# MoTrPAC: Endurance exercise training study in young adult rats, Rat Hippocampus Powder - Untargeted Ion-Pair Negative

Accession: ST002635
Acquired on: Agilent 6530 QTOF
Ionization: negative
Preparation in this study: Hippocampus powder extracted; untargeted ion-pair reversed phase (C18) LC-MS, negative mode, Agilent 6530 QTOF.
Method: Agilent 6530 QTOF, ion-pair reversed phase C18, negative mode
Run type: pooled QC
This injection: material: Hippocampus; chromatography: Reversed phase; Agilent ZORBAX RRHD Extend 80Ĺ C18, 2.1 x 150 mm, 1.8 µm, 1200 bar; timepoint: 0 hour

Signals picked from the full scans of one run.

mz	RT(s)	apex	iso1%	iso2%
1123.006	849	2.3e3	-	-
1045.012	849	1.7e3	-	-
939.012	849	1.1e3	-	-
947.026	849	1.1e3	-	-
826.765	850	3.8e3	-	-
1095.027	850	1.7e3	-	-
1043.018	850	1.6e3	-	-
1146.039	850	1.3e3	-	-
1042.045	850	1.3e3	-	-
969.009	850	1.2e3	-	-
970.037	850	1.0e3	-	-
956.998	850	1.0e3	-	-
1195.055	851	2.0e3	-	-
1039.040	851	1.8e3	-	-
1147.057	851	1.7e3	90	91
1139.054	851	1.7e3	-	-
1097.046	851	1.6e3	-	-
1083.052	851	1.5e3	96	-
1131.057	851	1.5e3	-	-
1143.052	851	1.5e3	103	-
1106.058	851	1.4e3	-	-
1085.035	851	1.4e3	-	-
1086.058	851	1.3e3	-	-
1172.068	851	1.3e3	-	-
1027.031	851	1.3e3	-	-
1032.057	851	1.3e3	-	-
975.041	851	1.1e3	-	-
938.045	851	1.1e3	-	-
970.060	851	1.0e3	-	-
389.309	852	2.9e3	-	-
1099.046	852	2.0e3	-	-
1068.060	852	2.0e3	-	-
1169.053	852	1.9e3	-	-
1117.047	852	1.8e3	-	-
1080.062	852	1.7e3	-	-
1165.057	852	1.7e3	-	-
1187.049	852	1.7e3	-	-
1183.055	852	1.6e3	92	-
1063.016	852	1.6e3	-	-
1124.046	852	1.6e3	-	-
1065.047	852	1.5e3	75	-
1016.045	852	1.5e3	83	-
1128.067	852	1.5e3	-	-
1003.044	852	1.2e3	-	-
1036.056	852	1.1e3	-	-
911.742	853	4.2e3	-	-
467.276	853	3.2e3	-	-
656.817	853	3.0e3	-	-
1150.038	853	1.9e3	-	-
1156.056	853	1.8e3	-	-
1105.017	853	1.8e3	-	-
1075.016	853	1.7e3	-	-
1031.033	853	1.6e3	-	-
1048.049	853	1.4e3	-	-
1009.032	853	1.4e3	-	-
1007.024	853	1.2e3	-	-
1005.018	853	1.2e3	-	-
586.321	853	1.0e3	-	-
939.033	853	1.0e3	-	-
927.012	853	9.6e2	-	-
484.276	854	2.9e3	-	-
1141.052	854	2.2e3	74	-
1101.041	854	1.9e3	76	95
1073.047	854	1.9e3	-	-
1113.053	854	1.8e3	-	-
1153.049	854	1.8e3	-	-
544.279	854	1.7e3	-	-
1175.053	854	1.7e3	-	-
1160.067	854	1.7e3	-	-
1077.043	854	1.4e3	-	-
1021.023	854	1.3e3	-	-
988.053	854	1.2e3	-	-
1029.031	854	1.1e3	-	-
972.055	854	9.4e2	-	-
955.975	855	1.9e3	-	-
1053.018	855	1.5e3	-	-
1057.039	855	1.4e3	-	-
1090.052	855	1.4e3	-	-
1022.042	855	1.4e3	-	-
1015.048	855	1.4e3	-	-
991.032	855	1.3e3	-	-
999.018	855	1.3e3	-	-
1136.076	855	1.2e3	-	-
1033.041	855	1.2e3	-	-
924.048	855	1.1e3	-	-
965.020	855	1.0e3	-	-
741.790	856	3.2e3	-	-
1040.024	856	2.8e3	67	64
571.842	856	2.6e3	-	-
1038.015	856	2.3e3	66	-
401.890	856	2.2e3	-	-
1176.045	856	2.1e3	96	-
1181.025	856	1.9e3	-	-
1175.026	856	1.9e3	-	-
1164.051	856	1.8e3	-	-
1193.022	856	1.8e3	-	-
1136.031	856	1.8e3	-	-
1121.017	856	1.8e3	97	-
1088.029	856	1.5e3	-	-
1101.011	856	1.5e3	-	-
